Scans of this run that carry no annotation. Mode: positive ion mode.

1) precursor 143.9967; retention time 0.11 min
-----
84.9597 <100>
122.0191 <60>
120.0235 <43>
102.9702 <20>
97.0075 <12>
79.0180 <8>
120.9807 <7>
88.0230 <5>
121.9660 <4>
102.0129 <3>
78.9971 <3>
-----

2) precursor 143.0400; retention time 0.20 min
-----
120.0234 <100>
84.9597 <93>
79.0179 <23>
97.0075 <17>
102.9701 <16>
88.0231 <12>
102.0128 <8>
120.9806 <7>
78.9970 <4>
72.9372 <4>
-----

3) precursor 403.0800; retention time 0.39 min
-----
403.0812 <100>
177.0132 <56>
120.9869 <31>
104.9922 <30>
164.9313 <25>
96.9216 <21>
62.9821 <18>
305.0830 <14>
80.9481 <13>
164.9197 <13>
116.9924 <13>
246.8681 <11>
225.0352 <7>
147.0030 <7>
135.0023 <7>
165.0128 <7>
244.8699 <6>
267.0452 <6>
-----

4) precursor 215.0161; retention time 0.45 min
-----
215.0158 <100>
62.9821 <59>
174.9979 <5>
169.0109 <3>
197.0052 <2>
-----

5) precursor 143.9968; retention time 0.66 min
-----
84.9598 <100>
122.0192 <32>
120.0236 <24>
102.9702 <20>
98.0601 <12>
120.9808 <8>
97.0075 <6>
-----

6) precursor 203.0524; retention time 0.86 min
-----
203.0527 <100>
156.1387 <12>
82.9449 <12>
191.0390 <11>
70.0655 <11>
126.0548 <11>
84.0446 <10>
162.0077 <9>
84.0808 <8>
87.1004 <7>
84.9597 <7>
158.9962 <7>
97.0288 <7>
142.0866 <6>
179.9905 <6>
80.9476 <6>
56.9652 <5>
-----

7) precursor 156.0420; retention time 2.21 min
-----
113.9637 <100>
72.9374 <67>
131.9742 <44>
90.9477 <23>
115.9639 <19>
114.9661 <15>
156.0421 <10>
73.9378 <9>
132.9762 <8>
133.9743 <7>
74.9380 <5>
108.9584 <4>
-----

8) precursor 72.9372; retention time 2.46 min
-----
55.0547 <100>
72.9374 <68>
57.0578 <25>
55.9349 <10>
56.0580 <5>
53.0391 <3>
-----

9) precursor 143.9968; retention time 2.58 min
-----
84.9598 <100>
122.0192 <51>
120.0236 <31>
102.9702 <19>
97.0076 <10>
120.9808 <8>
121.9661 <4>
-----

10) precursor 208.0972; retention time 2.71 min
-----
84.9597 <100>
136.0756 <46>
143.9968 <40>
184.9692 <21>
125.9863 <20>
102.9702 <17>
149.0595 <13>
120.9805 <6>
174.9846 <5>
162.0076 <5>
119.0489 <5>
-----

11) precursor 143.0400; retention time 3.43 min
-----
120.0235 <100>
84.9598 <87>
79.0180 <86>
88.0232 <45>
97.0076 <17>
102.9702 <17>
70.0128 <14>
56.9652 <8>
102.0130 <8>
120.9809 <6>
78.9971 <5>
143.0402 <4>
60.9580 <4>
72.9374 <3>
-----

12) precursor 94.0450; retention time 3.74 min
-----
71.0293 <100>
80.0345 <25>
72.0281 <5>
62.0242 <3>
-----

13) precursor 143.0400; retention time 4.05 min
-----
120.0235 <100>
79.0180 <88>
84.9597 <60>
88.0231 <43>
97.0075 <19>
70.0128 <16>
102.9702 <10>
56.9652 <10>
102.0130 <9>
60.9580 <8>
78.9971 <5>
143.0401 <4>
60.0448 <3>
120.9807 <3>
-----

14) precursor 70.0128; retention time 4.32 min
-----
56.9652 <100>
68.0499 <8>
53.0390 <7>
53.0027 <6>
-----

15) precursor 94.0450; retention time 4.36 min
-----
71.0294 <100>
80.0345 <24>
62.0242 <5>
72.0280 <5>
-----

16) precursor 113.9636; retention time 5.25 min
-----
71.0293 <100>
72.9373 <38>
80.0345 <25>
90.9476 <18>
100.0242 <5>
62.0242 <4>
113.9636 <4>
91.0011 <4>
-----

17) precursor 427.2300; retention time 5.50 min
-----
427.2249 <100>
211.0938 <20>
232.9282 <19>
267.1210 <13>
125.0957 <6>
217.1441 <5>
250.9390 <5>
232.7549 <4>
80.0025 <3>
79.0666 <3>
52.0048 <2>
-----

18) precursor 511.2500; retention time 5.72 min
-----
511.2534 <100>
267.1193 <40>
315.7587 <7>
203.9494 <7>
323.9170 <7>
115.8795 <7>
80.0568 <6>
-----

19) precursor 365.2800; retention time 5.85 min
-----
365.2771 <100>
126.0525 <57>
307.2711 <54>
262.2141 <39>
206.9289 <25>
240.2324 <19>
224.9393 <8>
318.9232 <5>
338.7475 <4>
129.8939 <4>
279.9294 <4>
134.9349 <4>
-----

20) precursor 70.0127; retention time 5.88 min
-----
56.9652 <100>
-----

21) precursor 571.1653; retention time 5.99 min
-----
525.1319 <100>
507.1208 <73>
83.0493 <58>
526.1336 <12>
351.0066 <10>
530.1375 <10>
379.1188 <5>
361.1071 <5>
508.1254 <5>
55.0547 <4>
369.0178 <4>
489.1137 <3>
-----

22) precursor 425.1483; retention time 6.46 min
-----
425.1486 <100>
204.9328 <18>
222.9437 <11>
186.9234 <4>
403.0921 <3>
81.0742 <3>
112.9612 <3>
327.7661 <3>
125.1688 <3>
61.9452 <3>
148.8422 <2>
54.0191 <2>
96.1274 <2>
-----

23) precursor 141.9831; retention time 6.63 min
-----
79.0180 <100>
88.0231 <46>
70.0128 <20>
56.9652 <9>
118.9672 <8>
-----

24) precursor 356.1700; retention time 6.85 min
-----
315.1470 <100>
255.1266 <81>
333.1568 <49>
273.1367 <35>
84.9596 <35>
237.1174 <13>
297.1368 <12>
278.1415 <11>
356.1740 <7>
103.0749 <5>
256.1305 <4>
334.1593 <4>
80.9483 <3>
97.1012 <3>
202.1841 <3>
309.3130 <3>
-----

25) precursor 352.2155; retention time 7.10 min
-----
311.1885 <100>
329.1996 <55>
293.1785 <34>
347.2078 <15>
352.2147 <9>
312.1925 <9>
334.2054 <5>
311.2242 <4>
-----

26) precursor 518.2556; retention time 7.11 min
-----
475.2133 <100>
457.2023 <32>
104.1069 <31>
210.9672 <26>
172.9518 <24>
228.9784 <21>
154.9413 <21>
476.2157 <10>
198.8457 <6>
279.9089 <6>
136.9310 <6>
146.9825 <5>
165.0413 <5>
79.8967 <5>
56.9858 <4>
-----

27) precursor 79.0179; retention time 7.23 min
-----
79.0213 <100>
63.9980 <68>
61.0110 <27>
62.0188 <8>
62.9904 <3>
52.0186 <3>
-----

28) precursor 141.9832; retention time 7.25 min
-----
79.0180 <100>
88.0231 <47>
70.0128 <21>
118.9672 <11>
56.9652 <9>
-----

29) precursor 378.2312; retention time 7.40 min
-----
337.2039 <100>
319.1935 <43>
355.2146 <42>
243.0901 <10>
338.2074 <9>
378.2326 <4>
198.9680 <4>
320.1966 <4>
337.1095 <4>
261.1000 <4>
360.2196 <3>
-----

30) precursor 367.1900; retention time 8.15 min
-----
303.1457 <100>
321.1566 <71>
174.9897 <59>
173.0103 <50>
189.0056 <47>
116.9718 <35>
177.0055 <35>
158.9946 <29>
339.1682 <22>
285.1352 <18>
116.9843 <18>
344.1732 <18>
131.0000 <16>
145.0157 <16>
187.0258 <15>
326.1621 <15>
191.0210 <12>
185.0104 <11>
-----

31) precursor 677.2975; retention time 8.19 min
-----
184.0731 <100>
677.2988 <29>
409.1743 <27>
185.0773 <16>
86.0964 <12>
124.9993 <6>
89.0598 <4>
87.0445 <3>
-----

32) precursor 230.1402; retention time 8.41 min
-----
230.1414 <100>
189.1133 <19>
148.0871 <19>
172.0872 <6>
213.1148 <5>
118.9486 <4>
122.0706 <4>
58.0653 <4>
-----

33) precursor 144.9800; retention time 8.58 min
-----
121.9660 <100>
62.9294 <17>
144.9820 <12>
103.9554 <11>
120.9648 <5>
-----

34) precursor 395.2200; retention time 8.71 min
-----
331.1772 <100>
189.0056 <78>
174.9899 <71>
173.0106 <60>
349.1887 <58>
177.0055 <43>
116.9719 <39>
158.9951 <39>
313.1663 <39>
203.0208 <25>
116.9843 <24>
145.0158 <24>
131.0001 <23>
185.0104 <23>
187.0261 <22>
209.0831 <19>
170.9949 <18>
199.0265 <17>
-----

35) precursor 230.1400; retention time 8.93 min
-----
230.1414 <100>
148.0867 <29>
189.1134 <17>
172.0869 <6>
190.0962 <5>
58.0656 <4>
190.1222 <4>
149.0821 <4>
109.1014 <4>
107.0602 <4>
95.0857 <4>
149.0708 <4>
186.9851 <3>
57.0704 <3>
73.0518 <2>
-----

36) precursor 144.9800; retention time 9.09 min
-----
121.9661 <100>
62.9294 <17>
103.9555 <12>
144.9821 <12>
120.9648 <4>
-----

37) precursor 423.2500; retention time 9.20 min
-----
359.2086 <100>
189.0056 <97>
174.9900 <74>
173.0106 <55>
377.2204 <55>
177.0060 <50>
341.1977 <42>
203.0213 <37>
116.9717 <30>
158.9951 <25>
191.0210 <24>
187.0264 <24>
382.2246 <22>
195.0682 <18>
130.9999 <17>
181.0521 <16>
170.9954 <16>
116.9845 <16>
-----

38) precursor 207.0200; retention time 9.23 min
-----
115.9639 <100>
133.9745 <36>
184.0013 <12>
156.9905 <11>
165.9909 <7>
165.1132 <4>
116.9722 <4>
-----

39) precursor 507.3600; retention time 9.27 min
-----
507.3652 <100>
250.2522 <36>
195.0998 <15>
251.2557 <8>
80.9479 <7>
327.1600 <5>
460.7463 <5>
190.0796 <4>
249.2138 <4>
264.9413 <4>
57.0702 <4>
-----

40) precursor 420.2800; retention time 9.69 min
-----
321.1590 <100>
420.2753 <35>
251.0804 <21>
322.1628 <6>
57.0702 <5>
171.1376 <4>
71.0858 <4>
308.1511 <4>
350.2006 <3>
261.0783 <3>
317.6674 <3>
85.1011 <3>
91.9145 <3>
-----

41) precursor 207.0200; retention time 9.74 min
-----
115.9640 <100>
133.9745 <34>
184.0014 <12>
156.9904 <11>
165.9908 <7>
165.1132 <5>
116.9723 <4>
207.0170 <3>
-----

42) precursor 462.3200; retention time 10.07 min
-----
363.2064 <100>
462.3233 <41>
251.0820 <33>
90.9768 <9>
350.1987 <6>
351.2076 <6>
288.9235 <5>
147.0420 <4>
368.2287 <4>
312.8560 <4>
56.9330 <3>
-----

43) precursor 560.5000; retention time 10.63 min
-----
560.5044 <100>
413.9678 <8>
174.1526 <7>
271.1681 <7>
-----

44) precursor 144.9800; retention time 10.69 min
-----
121.9661 <100>
62.9294 <16>
144.9821 <14>
103.9555 <12>
-----

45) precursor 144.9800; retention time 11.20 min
-----
121.9660 <100>
62.9294 <16>
144.9820 <13>
103.9554 <11>
-----

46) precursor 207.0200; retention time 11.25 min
-----
115.9640 <100>
133.9745 <34>
184.0015 <14>
165.1135 <12>
156.9906 <11>
165.9910 <8>
116.9719 <4>
166.0969 <4>
58.0656 <4>
124.0868 <4>
116.0527 <3>
148.0867 <3>
-----

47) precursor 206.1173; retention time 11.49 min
-----
115.9640 <100>
133.9746 <36>
184.0016 <12>
156.9908 <10>
165.1135 <8>
165.9907 <7>
166.0973 <5>
116.9718 <4>
148.0868 <3>
-----

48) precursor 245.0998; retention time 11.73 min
-----
245.0991 <100>
204.0752 <17>
53.9329 <3>
-----

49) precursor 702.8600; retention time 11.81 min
-----
226.9516 <100>
158.9641 <58>
90.9766 <50>
362.9262 <13>
294.9385 <4>
-----

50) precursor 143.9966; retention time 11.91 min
-----
79.0179 <100>
70.0128 <47>
56.9652 <13>
88.0231 <12>
61.0076 <4>
102.0336 <3>
121.9659 <3>
-----

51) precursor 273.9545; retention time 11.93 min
-----
84.9598 <100>
232.9283 <67>
210.9502 <67>
250.9383 <41>
176.9386 <26>
228.9613 <16>
102.9702 <14>
194.9112 <13>
121.0285 <13>
204.9336 <12>
133.1221 <10>
233.9653 <9>
197.0429 <8>
182.8535 <8>
167.0345 <7>
103.1412 <7>
56.9652 <6>
-----

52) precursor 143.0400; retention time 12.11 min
-----
79.0180 <100>
88.0231 <41>
120.0235 <34>
70.0128 <22>
84.9597 <11>
56.9652 <10>
97.0075 <7>
60.9580 <4>
102.0129 <3>
-----

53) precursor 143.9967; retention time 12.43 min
-----
84.9597 <100>
120.0235 <56>
122.0191 <55>
79.0180 <45>
88.0231 <24>
102.9701 <20>
97.0075 <16>
70.0128 <7>
120.9807 <6>
56.9652 <6>
121.9660 <5>
102.0128 <5>
78.9972 <4>
-----

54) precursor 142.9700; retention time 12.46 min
-----
120.0235 <100>
84.9597 <53>
79.0180 <40>
88.0231 <21>
97.0075 <18>
102.9701 <10>
102.0129 <8>
70.0128 <6>
78.9971 <5>
56.9652 <5>
120.9806 <4>
118.9679 <3>
-----

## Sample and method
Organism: Escherichia coli
MS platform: Q Exactive
Preparation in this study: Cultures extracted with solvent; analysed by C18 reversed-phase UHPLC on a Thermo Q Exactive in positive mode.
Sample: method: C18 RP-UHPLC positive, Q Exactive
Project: cheese cultures - Jan 2018
Tags: cheese, bacteria, fungi, untargeted
MassIVE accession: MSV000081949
